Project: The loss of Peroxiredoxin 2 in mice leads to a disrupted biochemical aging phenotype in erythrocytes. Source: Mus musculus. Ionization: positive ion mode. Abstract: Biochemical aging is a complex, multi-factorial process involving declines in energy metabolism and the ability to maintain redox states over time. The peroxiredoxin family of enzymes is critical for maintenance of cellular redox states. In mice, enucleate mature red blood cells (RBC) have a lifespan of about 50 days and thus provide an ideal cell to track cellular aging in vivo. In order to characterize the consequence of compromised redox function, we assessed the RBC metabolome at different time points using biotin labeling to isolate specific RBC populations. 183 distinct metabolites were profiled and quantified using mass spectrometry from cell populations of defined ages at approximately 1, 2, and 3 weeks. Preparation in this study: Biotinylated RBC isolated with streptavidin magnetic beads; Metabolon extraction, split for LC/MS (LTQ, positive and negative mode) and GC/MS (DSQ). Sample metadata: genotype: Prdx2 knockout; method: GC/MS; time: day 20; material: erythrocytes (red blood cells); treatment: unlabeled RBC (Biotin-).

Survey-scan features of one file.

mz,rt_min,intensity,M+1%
96.1,3.32,1.1e5,-
78.0,3.33,9.3e4,-
280.6,3.34,1.0e5,-
206.5,3.35,2.0e5,-
68.6,3.35,1.2e5,-
99.1,3.35,1.8e5,-
104.1,3.35,7.1e4,-
190.3,3.37,1.6e5,-
189.2,3.37,1.6e5,-
115.9,3.37,1.1e5,-
132.2,3.37,1.1e5,-
129.2,3.37,7.8e4,-
133.1,3.38,2.2e5,14
113.0,3.38,2.1e5,-
52.1,3.38,1.3e5,-
150.0,3.38,1.2e5,-
87.3,3.38,1.0e5,-
51.1,3.38,9.6e4,-
130.1,3.38,8.7e4,-
118.0,3.38,6.3e4,-
120.0,3.39,2.9e5,-
84.9,3.39,2.0e5,-
209.1,3.39,9.0e4,25
206.2,3.39,8.1e4,-
85.2,3.40,2.2e5,-
99.5,3.40,2.2e5,-
265.1,3.40,6.7e4,-
50.4,3.40,1.0e5,-
67.3,3.40,1.6e5,-
141.5,3.41,2.5e5,-
114.2,3.41,1.9e5,-
132.1,3.41,1.7e5,-
53.1,3.41,1.3e5,-
65.3,3.41,9.5e4,-
133.3,3.41,9.5e4,-
128.2,3.41,8.0e4,-
126.2,3.41,7.0e4,-
141.0,3.41,1.8e5,-
99.1,3.41,1.7e5,-
156.3,3.41,1.3e5,-
